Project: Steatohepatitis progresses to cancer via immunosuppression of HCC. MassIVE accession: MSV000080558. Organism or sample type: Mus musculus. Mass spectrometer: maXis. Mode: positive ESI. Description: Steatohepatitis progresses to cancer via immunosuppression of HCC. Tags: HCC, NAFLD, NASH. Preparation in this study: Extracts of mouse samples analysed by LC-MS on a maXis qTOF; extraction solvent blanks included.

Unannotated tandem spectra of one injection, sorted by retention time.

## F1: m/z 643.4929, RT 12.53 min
[115.9660, 11] / [236.9479, 9] / [254.9615, 11] / [363.2629, 13] /
[603.4338, 10] / [604.4291, 14] / [640.4335, 11] / [641.3619, 12] /
[641.4747, 66] / [643.4970, 100]

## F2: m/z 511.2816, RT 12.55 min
[142.9379, 100] / [144.9348, 6] / [160.9487, 5] / [185.0121, 6] /
[307.2979, 5] / [319.2625, 6] / [332.3058, 6] / [402.7002, 5] /
[478.4672, 7] / [491.4317, 6]

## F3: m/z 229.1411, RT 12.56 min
[134.9663, 8] / [135.9674, 8] / [153.0296, 8] / [183.1181, 8] /
[184.8885, 13] / [186.0630, 5] / [186.0995, 9] / [189.1137, 24] /
[229.1409, 100]

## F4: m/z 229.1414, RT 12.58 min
[145.9476, 5] / [149.0859, 10] / [175.1052, 12] / [181.0853, 6] /
[188.1127, 8] / [200.9673, 6] / [201.1125, 6] / [211.1263, 6] /
[212.1299, 8] / [229.1387, 100]

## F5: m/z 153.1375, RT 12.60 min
[113.0714, 6] / [135.0830, 6] / [153.1378, 100]

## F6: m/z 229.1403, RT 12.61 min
[119.9745, 8] / [121.1005, 7] / [159.0924, 6] / [160.1311, 7] /
[169.9215, 5] / [184.8852, 6] / [186.9474, 4] / [189.0754, 5] /
[190.0988, 7] / [229.1409, 100]

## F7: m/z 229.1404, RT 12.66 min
[119.9736, 10] / [166.9804, 4] / [184.0229, 10] / [186.1123, 14] /
[189.1096, 9] / [205.9944, 11] / [229.1409, 100]

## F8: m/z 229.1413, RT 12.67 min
[82.9406, 4] / [119.9751, 6] / [123.0056, 6] / [126.9048, 7] /
[137.1397, 4] / [148.0851, 9] / [163.9454, 5] / [204.9857, 12] /
[229.1404, 100]

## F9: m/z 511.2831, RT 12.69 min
[142.9383, 100] / [147.1180, 3] / [151.1465, 4] / [160.9488, 5] /
[239.0882, 3] / [271.2250, 4] / [274.8047, 4] / [282.0850, 3] /
[463.2423, 4] / [511.2861, 39]

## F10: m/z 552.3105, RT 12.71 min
[135.1152, 6] / [142.9385, 100] / [144.9333, 7] / [511.2836, 62] /
[512.2890, 8] / [513.2961, 7] / [529.2983, 5] / [529.3257, 6] /
[534.4869, 6] / [549.3887, 6]

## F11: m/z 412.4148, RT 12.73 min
[81.0675, 11] / [85.0973, 8] / [125.1298, 6] / [172.1151, 8] /
[207.1021, 8] / [355.1809, 8] / [394.4163, 7] / [396.3932, 12] /
[410.2209, 6] / [412.4166, 100]

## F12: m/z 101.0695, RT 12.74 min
[97.0098, 5] / [98.0046, 7] / [101.0684, 100]

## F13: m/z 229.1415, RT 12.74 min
[81.0725, 9] / [124.0743, 8] / [149.0663, 16] / [153.1379, 10] /
[163.9635, 7] / [181.9841, 6] / [186.9918, 14] / [190.1016, 13] /
[211.1270, 4] / [229.1401, 100]

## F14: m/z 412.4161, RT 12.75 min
[83.0828, 5] / [84.0867, 6] / [95.0857, 8] / [229.0259, 5] /
[287.2345, 5] / [364.3345, 6] / [389.7477, 7] / [394.4118, 10] /
[395.3842, 8] / [412.4166, 100]

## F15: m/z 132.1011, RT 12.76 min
[86.0946, 96] / [87.0964, 7] / [100.0126, 3] / [111.0145, 3] /
[115.9639, 7] / [120.0252, 6] / [132.1013, 100]

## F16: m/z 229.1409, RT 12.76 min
[83.0825, 5] / [115.9614, 7] / [130.0921, 13] / [145.9498, 5] /
[163.9612, 7] / [181.9731, 8] / [188.0913, 7] / [189.1134, 10] /
[202.1821, 5] / [229.1424, 100]

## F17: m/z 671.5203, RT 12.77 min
[263.1601, 4] / [276.1702, 2] / [277.2184, 3] / [347.2536, 4] /
[364.2521, 5] / [365.2658, 3] / [668.4968, 9] / [669.4067, 4] /
[669.5032, 53] / [671.5206, 100]

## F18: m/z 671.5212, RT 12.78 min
[135.1196, 3] / [207.1350, 2] / [263.1664, 5] / [362.2422, 3] /
[364.2584, 7] / [652.4988, 3] / [668.4957, 7] / [669.3442, 5] /
[669.5051, 58] / [671.5227, 100]

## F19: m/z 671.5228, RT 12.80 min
[179.1156, 2] / [219.1428, 3] / [223.1298, 3] / [263.1632, 6] /
[307.1863, 2] / [347.2595, 5] / [364.2618, 2] / [668.4949, 11] /
[669.5053, 65] / [671.5190, 100]

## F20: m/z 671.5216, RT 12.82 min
[95.0854, 3] / [207.1370, 2] / [263.1651, 4] / [346.2458, 2] /
[348.2508, 3] / [364.2569, 2] / [668.4990, 10] / [669.3976, 4] /
[669.5043, 46] / [671.5217, 100]

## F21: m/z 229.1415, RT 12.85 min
[86.0595, 8] / [163.9696, 5] / [184.8919, 3] / [186.0811, 4] /
[186.9792, 6] / [204.9956, 5] / [229.1421, 100]

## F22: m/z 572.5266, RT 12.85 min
[164.9198, 7] / [264.2704, 16] / [266.2467, 5] / [282.2791, 27] /
[300.2878, 12] / [536.5043, 8] / [554.5160, 36] / [555.5190, 7] /
[569.4247, 9] / [572.5278, 100]

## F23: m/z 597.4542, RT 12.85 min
[142.9377, 43] / [144.9423, 16] / [180.9023, 13] / [191.1049, 15] /
[513.2823, 13] / [557.4754, 16] / [594.4717, 18] / [594.5203, 38] /
[595.5017, 13] / [597.4543, 100]

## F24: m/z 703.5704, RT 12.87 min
[101.0705, 8] / [124.9975, 8] / [184.0737, 100] / [185.0740, 11] /
[186.1234, 6] / [447.2957, 4] / [467.3096, 6] / [700.5396, 9] /
[701.5301, 24] / [703.5670, 53]

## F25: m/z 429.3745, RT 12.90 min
[149.0956, 6] / [163.1096, 4] / [165.0914, 34] / [175.1110, 4] /
[177.0895, 4] / [191.1064, 4] / [205.1264, 4] / [219.1419, 4] /
[427.3015, 6] / [429.3747, 100]

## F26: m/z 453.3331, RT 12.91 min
[187.0355, 69] / [188.0339, 6] / [205.0485, 6] / [319.1864, 5] /
[358.8001, 3] / [391.1849, 4] / [426.3869, 6] / [451.2926, 5] /
[451.3782, 5] / [453.3352, 100]

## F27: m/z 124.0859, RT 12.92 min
[80.9663, 1] / [84.0558, 1] / [124.0854, 100]

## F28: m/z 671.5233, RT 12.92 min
[207.1369, 3] / [263.1638, 9] / [264.1662, 3] / [347.2608, 7] /
[364.2579, 6] / [668.4885, 6] / [669.3821, 4] / [669.4360, 5] /
[669.5074, 39] / [671.5226, 100]

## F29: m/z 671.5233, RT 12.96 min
[263.1650, 5] / [275.1635, 2] / [289.1838, 2] / [347.2601, 3] /
[364.2542, 3] / [389.2624, 2] / [668.4924, 3] / [669.5073, 29] /
[669.9334, 2] / [671.5200, 100]

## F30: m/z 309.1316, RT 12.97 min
[169.9805, 16] / [174.1351, 11] / [237.1158, 17] / [251.0905, 14] /
[261.2234, 12] / [271.1354, 10] / [307.1230, 11] / [307.1630, 23] /
[307.2628, 12] / [309.1316, 100]

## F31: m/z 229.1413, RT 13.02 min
[119.9759, 8] / [142.9923, 9] / [146.0917, 8] / [161.0950, 8] /
[163.9694, 9] / [182.9646, 8] / [189.1082, 8] / [190.9008, 11] /
[211.1262, 23] / [229.1434, 100]

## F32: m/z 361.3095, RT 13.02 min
[79.0523, 10] / [157.0883, 14] / [164.1183, 17] / [177.1333, 12] /
[233.0739, 8] / [304.2883, 10] / [318.1150, 14] / [359.2063, 7] /
[359.2389, 17] / [361.3135, 100]

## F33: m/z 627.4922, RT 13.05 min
[90.0928, 3] / [316.2000, 3] / [346.2440, 3] / [609.4784, 7] /
[611.5009, 3] / [624.4083, 3] / [624.4808, 2] / [625.3999, 7] /
[625.4758, 77] / [627.4929, 100]

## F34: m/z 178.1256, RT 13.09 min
[119.0479, 21] / [120.0517, 9] / [136.0853, 8] / [153.9391, 7] /
[161.0934, 11] / [178.1230, 100]

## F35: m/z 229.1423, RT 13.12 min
[119.9702, 13] / [138.9699, 7] / [158.0966, 7] / [176.1054, 6] /
[184.8900, 6] / [186.9703, 6] / [189.1034, 5] / [201.9650, 6] /
[213.1270, 6] / [229.1443, 100]

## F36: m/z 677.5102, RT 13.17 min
[142.9373, 6] / [245.1566, 3] / [435.2823, 7] / [560.4688, 3] /
[591.4811, 5] / [673.5480, 4] / [674.5354, 21] / [675.4562, 6] /
[675.5187, 14] / [677.5107, 100]

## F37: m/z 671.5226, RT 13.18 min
[305.1705, 3] / [362.2451, 4] / [604.5266, 3] / [668.4895, 11] /
[669.5069, 100] / [671.5212, 98]

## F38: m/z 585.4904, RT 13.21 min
[135.1205, 7] / [149.1341, 7] / [157.0979, 6] / [241.1929, 6] /
[264.2729, 6] / [356.2150, 6] / [540.4593, 6] / [583.4204, 5] /
[583.4833, 9] / [585.4897, 100]

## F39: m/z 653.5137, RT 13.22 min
[261.1534, 7] / [308.2592, 18] / [326.2727, 6] / [346.2618, 5] /
[413.3036, 8] / [637.5117, 11] / [638.5312, 7] / [650.4905, 12] /
[651.4987, 55] / [653.5131, 100]

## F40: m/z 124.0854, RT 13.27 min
[83.0577, 3] / [96.0370, 4] / [124.0863, 100]

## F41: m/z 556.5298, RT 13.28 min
[252.2689, 23] / [264.2696, 100] / [265.2713, 26] / [282.2789, 28] /
[518.4954, 7] / [536.5036, 69] / [537.5117, 29] / [538.5165, 23] /
[539.5239, 10] / [556.5331, 51]

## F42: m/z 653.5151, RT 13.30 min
[330.2581, 4] / [346.2464, 3] / [348.2641, 3] / [358.2443, 4] /
[615.5449, 3] / [650.4116, 3] / [650.4754, 8] / [651.4315, 4] /
[651.4933, 31] / [653.5132, 100]

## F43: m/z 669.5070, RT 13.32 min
[232.1437, 4] / [249.1497, 4] / [275.1636, 6] / [360.2303, 4] /
[475.2797, 4] / [542.4684, 4] / [664.9166, 4] / [667.2190, 4] /
[667.4877, 18] / [669.5116, 100]

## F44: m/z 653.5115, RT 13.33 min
[223.1292, 5] / [256.1534, 6] / [345.2451, 4] / [346.2540, 9] /
[347.2518, 4] / [606.2792, 4] / [650.4650, 4] / [650.4987, 5] /
[651.4964, 48] / [653.5152, 100]

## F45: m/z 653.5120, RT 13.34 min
[194.1258, 5] / [273.1835, 6] / [330.2555, 5] / [346.2449, 6] /
[347.2567, 8] / [407.2402, 4] / [585.4791, 4] / [650.4968, 9] /
[651.4974, 37] / [653.5116, 100]

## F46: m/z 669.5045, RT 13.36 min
[167.0990, 3] / [196.1347, 3] / [234.1548, 3] / [237.1639, 3] /
[275.1611, 7] / [547.5479, 3] / [629.4527, 4] / [667.4839, 12] /
[667.5386, 4] / [669.5068, 100]

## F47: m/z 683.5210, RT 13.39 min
[169.0585, 4] / [375.1755, 4] / [378.2421, 4] / [393.7824, 5] /
[445.3675, 4] / [461.3263, 4] / [680.4850, 13] / [681.4958, 15] /
[681.5429, 8] / [683.5233, 100]

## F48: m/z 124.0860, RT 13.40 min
[82.9341, 3] / [83.0572, 2] / [107.0593, 2] / [124.0861, 100]

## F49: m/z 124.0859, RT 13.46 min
[78.0306, 1] / [124.0859, 100]

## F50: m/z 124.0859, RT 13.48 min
[82.0636, 1] / [83.0534, 1] / [106.0744, 1] / [121.9665, 1] /
[124.0858, 100]

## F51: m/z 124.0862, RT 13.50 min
[80.0468, 1] / [83.0564, 1] / [115.9612, 3] / [124.0860, 100]

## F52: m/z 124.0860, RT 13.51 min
[82.0638, 1] / [83.0593, 3] / [107.0572, 2] / [116.9642, 1] /
[124.0862, 100]

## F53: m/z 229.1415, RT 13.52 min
[145.9530, 7] / [148.0862, 8] / [161.0086, 5] / [184.8926, 12] /
[187.9841, 11] / [189.1059, 6] / [229.1419, 100]

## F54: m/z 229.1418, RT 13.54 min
[148.0909, 12] / [150.0639, 12] / [162.0537, 10] / [175.1231, 6] /
[182.9803, 5] / [184.8887, 10] / [186.9784, 19] / [211.1250, 9] /
[214.9766, 9] / [229.1428, 100]

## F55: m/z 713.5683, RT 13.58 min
[117.0913, 6] / [267.1784, 7] / [331.2612, 12] / [438.2934, 9] /
[505.3313, 7] / [621.4153, 7] / [709.7321, 7] / [710.5469, 7] /
[711.5516, 11] / [713.5705, 100]

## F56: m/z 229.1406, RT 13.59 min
[119.9741, 13] / [120.9763, 8] / [129.9545, 5] / [132.0660, 8] /
[146.9522, 7] / [162.9993, 6] / [186.9769, 4] / [187.0609, 7] /
[187.9795, 5] / [229.1418, 100]

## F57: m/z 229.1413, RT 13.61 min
[146.0710, 5] / [148.0825, 4] / [165.9504, 5] / [186.9780, 8] /
[190.0990, 5] / [211.1268, 5] / [229.1435, 100]

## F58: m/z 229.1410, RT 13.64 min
[118.9682, 4] / [142.9871, 3] / [181.0663, 9] / [184.8890, 5] /
[187.9860, 6] / [189.1163, 6] / [195.9418, 7] / [211.1248, 9] /
[229.1420, 100]

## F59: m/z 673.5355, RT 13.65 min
[363.2603, 4] / [604.4626, 4] / [629.3600, 4] / [630.3770, 8] /
[669.4987, 4] / [670.4293, 7] / [670.5138, 35] / [671.4405, 5] /
[671.5198, 57] / [673.5391, 100]

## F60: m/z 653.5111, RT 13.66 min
[233.1561, 3] / [344.2337, 13] / [345.2356, 5] / [346.2457, 7] /
[651.4275, 5] / [651.4954, 75] / [653.5131, 100]

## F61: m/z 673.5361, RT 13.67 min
[263.1690, 4] / [629.3758, 5] / [630.3785, 6] / [632.4673, 5] /
[648.4401, 6] / [669.4950, 8] / [670.4080, 6] / [670.5099, 30] /
[671.5222, 100] / [673.5359, 83]

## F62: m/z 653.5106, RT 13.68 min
[275.1575, 2] / [287.1615, 2] / [344.2325, 9] / [345.2343, 4] /
[346.2452, 7] / [651.4969, 62] / [653.5110, 100]

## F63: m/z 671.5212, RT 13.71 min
[267.1351, 16] / [303.1581, 11] / [324.2020, 16] / [325.2139, 6] /
[361.2418, 9] / [631.4657, 13] / [632.4711, 31] / [668.5341, 9] /
[669.5086, 100] / [671.5220, 100]

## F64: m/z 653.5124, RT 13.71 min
[180.1115, 2] / [275.1615, 4] / [287.1624, 2] / [303.1948, 2] /
[344.2324, 7] / [345.2350, 3] / [346.2467, 6] / [609.4257, 7] /
[651.4958, 48] / [653.5098, 100]

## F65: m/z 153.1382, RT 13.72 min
[83.0591, 7] / [98.0327, 5] / [153.1353, 100]

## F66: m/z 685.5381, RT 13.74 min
[101.0693, 67] / [102.1260, 8] / [263.1674, 6] / [282.2831, 5] /
[530.3826, 5] / [631.4656, 8] / [682.5479, 7] / [682.6298, 7] /
[683.5211, 13] / [685.5333, 100]

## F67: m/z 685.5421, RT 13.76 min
[101.0691, 96] / [132.9966, 4] / [263.1604, 6] / [345.2469, 4] /
[585.4556, 5] / [586.4431, 5] / [587.4341, 4] / [665.6299, 4] /
[683.5237, 28] / [685.5386, 100]

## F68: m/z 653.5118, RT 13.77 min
[189.1249, 2] / [287.1627, 2] / [307.2650, 2] / [344.2365, 2] /
[346.2484, 8] / [347.2505, 3] / [608.4216, 2] / [609.4276, 8] /
[651.4957, 35] / [653.5109, 100]

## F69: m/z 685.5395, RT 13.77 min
[97.0737, 7] / [101.0699, 45] / [377.2687, 7] / [445.3725, 6] /
[586.4369, 5] / [631.4558, 6] / [632.4994, 5] / [683.4400, 5] /
[683.5239, 19] / [685.5357, 100]

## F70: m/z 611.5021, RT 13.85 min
[263.1649, 8] / [330.2540, 4] / [471.3914, 4] / [608.3318, 4] /
[608.4229, 75] / [608.4721, 12] / [609.3633, 5] / [609.4258, 46] /
[609.4856, 48] / [611.5013, 100]

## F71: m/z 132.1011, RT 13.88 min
[86.0948, 84] / [88.8780, 5] / [107.0109, 7] / [108.9139, 5] /
[120.0272, 7] / [121.9634, 20] / [132.1005, 100]

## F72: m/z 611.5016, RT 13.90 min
[263.1609, 10] / [303.2281, 3] / [483.4142, 5] / [573.5198, 4] /
[608.4208, 15] / [608.4930, 4] / [609.0790, 3] / [609.3698, 7] /
[609.4847, 29] / [611.5030, 100]

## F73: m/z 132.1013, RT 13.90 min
[86.0939, 100] / [87.0963, 10] / [90.9795, 6] / [120.0247, 6] /
[121.9602, 6] / [132.0997, 86]

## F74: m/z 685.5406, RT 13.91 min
[101.0747, 3] / [267.1381, 3] / [631.4806, 3] / [665.6312, 3] /
[681.5480, 3] / [682.5455, 8] / [682.6369, 7] / [683.5225, 24] /
[683.6324, 3] / [685.5364, 100]

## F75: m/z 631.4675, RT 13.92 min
[267.1358, 8] / [324.2004, 16] / [325.2024, 6] / [560.4935, 11] /
[561.5144, 6] / [628.4986, 18] / [629.1166, 5] / [629.4459, 11] /
[629.5078, 27] / [631.4683, 100]

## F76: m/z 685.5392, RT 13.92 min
[324.2071, 7] / [631.4622, 5] / [632.4733, 3] / [648.4706, 4] /
[682.5432, 5] / [682.6313, 6] / [682.7353, 3] / [683.5186, 16] /
[683.5539, 14] / [685.5388, 100]

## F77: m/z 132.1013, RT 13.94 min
[86.0943, 100] / [107.0094, 8] / [114.0902, 4] / [121.9731, 10] /
[132.0993, 77]

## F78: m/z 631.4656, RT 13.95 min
[267.1359, 18] / [324.2029, 32] / [325.2038, 7] / [560.4965, 16] /
[561.5048, 6] / [628.5039, 26] / [628.7658, 7] / [629.4440, 11] /
[629.5097, 55] / [631.4682, 100]

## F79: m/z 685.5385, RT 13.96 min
[133.0820, 3] / [139.1129, 3] / [282.2874, 3] / [533.7182, 3] /
[589.1245, 3] / [631.4650, 3] / [632.4600, 4] / [682.5425, 9] /
[683.5244, 11] / [685.5377, 100]

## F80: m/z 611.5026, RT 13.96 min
[131.0846, 3] / [237.1882, 3] / [511.4158, 4] / [591.5305, 3] /
[604.6248, 3] / [608.4368, 3] / [608.4678, 7] / [609.4191, 4] /
[609.4904, 37] / [611.5005, 100]

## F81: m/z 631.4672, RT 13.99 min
[267.1325, 8] / [324.2048, 19] / [417.3787, 7] / [613.5233, 6] /
[628.5024, 29] / [628.7532, 8] / [629.0967, 6] / [629.4456, 7] /
[629.5147, 45] / [631.4677, 100]

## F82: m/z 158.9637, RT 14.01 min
[90.9757, 100] / [96.0816, 8] / [102.0897, 10]

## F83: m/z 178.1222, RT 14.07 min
[136.0837, 10] / [136.9229, 6] / [137.1043, 10] / [178.1246, 100]

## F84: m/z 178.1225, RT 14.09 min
[91.0528, 15] / [116.9700, 10] / [119.0460, 5] / [137.9231, 11] /
[139.0883, 10] / [178.1248, 100]

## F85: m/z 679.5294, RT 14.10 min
[344.2279, 6] / [374.2751, 8] / [613.4769, 14] / [615.4778, 5] /
[676.4857, 5] / [676.5800, 12] / [677.4469, 9] / [677.5145, 22] /
[677.5620, 8] / [679.5302, 100]

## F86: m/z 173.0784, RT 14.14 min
[87.0402, 11] / [110.0575, 9] / [130.0606, 6] / [145.0767, 6] /
[173.0792, 100]

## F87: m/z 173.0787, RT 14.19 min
[130.0631, 9] / [173.0765, 100]

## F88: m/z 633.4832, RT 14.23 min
[161.1361, 4] / [267.1294, 4] / [488.3960, 4] / [613.5335, 4] /
[629.5132, 4] / [630.5192, 17] / [631.4114, 4] / [631.4729, 17] /
[631.5297, 40] / [633.4842, 100]

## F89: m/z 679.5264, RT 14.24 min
[121.0989, 8] / [306.1696, 8] / [345.2409, 8] / [374.2851, 7] /
[613.4783, 31] / [614.4814, 12] / [641.5513, 8] / [676.5666, 15] /
[677.5211, 18] / [679.5323, 100]

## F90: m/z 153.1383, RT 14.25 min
[98.9824, 9] / [153.1379, 100]

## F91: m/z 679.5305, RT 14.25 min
[90.9725, 5] / [344.2365, 12] / [373.2672, 5] / [613.4875, 16] /
[614.4868, 13] / [615.4965, 7] / [676.4816, 5] / [676.5648, 8] /
[677.4695, 17] / [679.5352, 100]

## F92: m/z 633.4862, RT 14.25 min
[397.3674, 5] / [562.5079, 5] / [565.4491, 4] / [615.5372, 5] /
[630.5123, 26] / [631.0714, 4] / [631.4061, 5] / [631.4750, 16] /
[631.5294, 52] / [633.4830, 100]

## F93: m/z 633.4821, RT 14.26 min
[174.0627, 5] / [307.2640, 5] / [562.5217, 8] / [613.5194, 4] /
[614.5234, 4] / [630.5146, 31] / [631.3946, 5] / [631.4642, 18] /
[631.5254, 54] / [633.4819, 100]

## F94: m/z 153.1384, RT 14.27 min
[124.0369, 3] / [153.1381, 100]

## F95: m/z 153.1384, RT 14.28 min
[152.1149, 10] / [153.1007, 5] / [153.1371, 100]

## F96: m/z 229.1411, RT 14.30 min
[120.9630, 6] / [121.9676, 7] / [149.0817, 5] / [160.9704, 5] /
[162.0059, 5] / [163.9671, 11] / [183.9762, 5] / [186.9812, 5] /
[207.0042, 5] / [229.1401, 100]

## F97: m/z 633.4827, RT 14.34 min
[227.1003, 8] / [241.1169, 7] / [267.1379, 6] / [309.1418, 4] /
[324.2000, 8] / [325.2192, 4] / [630.5273, 16] / [631.4786, 15] /
[631.5263, 35] / [633.4826, 100]

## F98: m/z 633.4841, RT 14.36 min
[241.1162, 3] / [253.1209, 3] / [267.1217, 4] / [354.1429, 3] /
[531.4451, 3] / [565.4487, 4] / [566.4695, 3] / [630.5193, 17] /
[631.5223, 38] / [633.4816, 100]

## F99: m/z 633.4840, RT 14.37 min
[227.1006, 8] / [324.2052, 11] / [326.2144, 4] / [613.6040, 3] /
[629.5040, 3] / [630.5205, 25] / [631.0949, 3] / [631.4742, 9] /
[631.5288, 35] / [633.4825, 100]

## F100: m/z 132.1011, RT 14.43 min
[86.0948, 99] / [97.0126, 8] / [97.0601, 6] / [101.0418, 5] /
[106.0143, 11] / [121.9655, 21] / [123.9658, 5] / [132.1010, 100]

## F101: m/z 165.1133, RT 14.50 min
[106.0644, 12] / [122.0931, 12] / [123.0496, 9] / [124.0883, 20] /
[125.0687, 13] / [125.1018, 9] / [148.0816, 18] / [149.0907, 12] /
[165.1111, 100]

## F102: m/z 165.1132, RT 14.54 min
[107.0579, 7] / [122.0590, 7] / [124.0899, 37] / [138.0847, 7] /
[148.0826, 10] / [165.1169, 100]

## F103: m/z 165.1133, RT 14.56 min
[83.0587, 9] / [107.0600, 10] / [109.0759, 6] / [124.0873, 5] /
[125.0793, 10] / [125.1072, 5] / [137.1059, 7] / [147.0919, 10] /
[149.0862, 5] / [165.1154, 100]

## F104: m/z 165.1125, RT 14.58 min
[83.0573, 19] / [84.0406, 8] / [120.0732, 6] / [123.0939, 9] /
[124.0875, 31] / [136.0966, 9] / [148.0878, 26] / [165.1139, 100]

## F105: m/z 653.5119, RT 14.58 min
[194.1289, 4] / [226.9519, 7] / [247.1716, 4] / [344.2269, 7] /
[420.8752, 4] / [633.5281, 6] / [650.5619, 4] / [651.4376, 7] /
[651.5038, 5] / [653.5096, 100]

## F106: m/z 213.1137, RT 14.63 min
[83.0783, 4] / [101.0700, 5] / [130.0850, 34] / [141.8909, 4] /
[145.0744, 3] / [170.1832, 3] / [197.1110, 2] / [213.1134, 100]

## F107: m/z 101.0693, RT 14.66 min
[88.9300, 2] / [89.0019, 6] / [94.9427, 2] / [98.0056, 15] /
[99.0046, 2] / [101.0691, 100]

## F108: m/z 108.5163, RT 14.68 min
[86.0056, 17] / [87.0027, 67] / [88.0041, 8] / [95.0073, 8] /
[96.0067, 13] / [97.0095, 11] / [98.0119, 100] / [102.9393, 4] /
[106.0154, 16]

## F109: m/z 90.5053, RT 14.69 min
[75.0110, 8] / [78.9960, 4] / [79.0155, 8] / [87.0031, 100] /
[87.0617, 10] / [88.0025, 83] / [88.9395, 7] / [89.0016, 29]

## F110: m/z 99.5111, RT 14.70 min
[78.9982, 15] / [87.0030, 57] / [88.0034, 58] / [88.0223, 10] /
[88.1239, 8] / [88.9980, 10] / [90.9449, 8] / [96.0090, 30] /
[97.0095, 100] / [98.0061, 29]

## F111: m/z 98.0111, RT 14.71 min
[74.9357, 11] / [78.9972, 45] / [83.9984, 17] / [84.9590, 7] /
[86.0063, 13] / [87.0022, 100] / [88.0034, 64] / [88.0235, 10] /
[95.0297, 12] / [98.0125, 12]

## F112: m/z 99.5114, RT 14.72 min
[77.9947, 5] / [78.9982, 10] / [87.0026, 90] / [88.0039, 44] /
[89.0016, 12] / [95.9927, 5] / [96.0063, 6] / [97.0084, 100] /
[97.0354, 6] / [98.0052, 18]

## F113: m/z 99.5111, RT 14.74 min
[77.9958, 6] / [87.0005, 25] / [88.0043, 38] / [88.0191, 16] /
[89.0023, 6] / [91.0046, 7] / [92.9970, 6] / [96.0091, 51] /
[97.0084, 100] / [98.0077, 34]

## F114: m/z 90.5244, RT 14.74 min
[77.9965, 7] / [78.8914, 4] / [79.0180, 6] / [82.9922, 4] /
[87.0031, 100] / [88.0024, 16] / [88.0213, 23]

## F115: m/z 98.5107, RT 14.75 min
[84.0349, 18] / [87.0028, 100] / [88.0017, 41] / [88.9985, 11] /
[89.9406, 10] / [95.0099, 10] / [95.0203, 11] / [96.0080, 35] /
[97.0074, 79]

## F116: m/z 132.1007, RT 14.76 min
[86.0946, 76] / [88.0190, 3] / [89.0025, 4] / [97.0095, 3] /
[103.9982, 3] / [112.0262, 7] / [113.9616, 10] / [118.0350, 4] /
[121.9672, 12] / [132.1020, 100]

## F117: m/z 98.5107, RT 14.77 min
[75.9082, 4] / [86.0057, 15] / [87.0018, 100] / [88.0033, 24] /
[89.9362, 4] / [90.9441, 6] / [92.9457, 7] / [95.0108, 6] /
[96.0071, 48] / [97.0083, 35]

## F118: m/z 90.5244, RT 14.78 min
[77.9938, 3] / [78.9983, 4] / [79.0152, 15] / [87.0027, 100] /
[88.0017, 11] / [88.0223, 17]
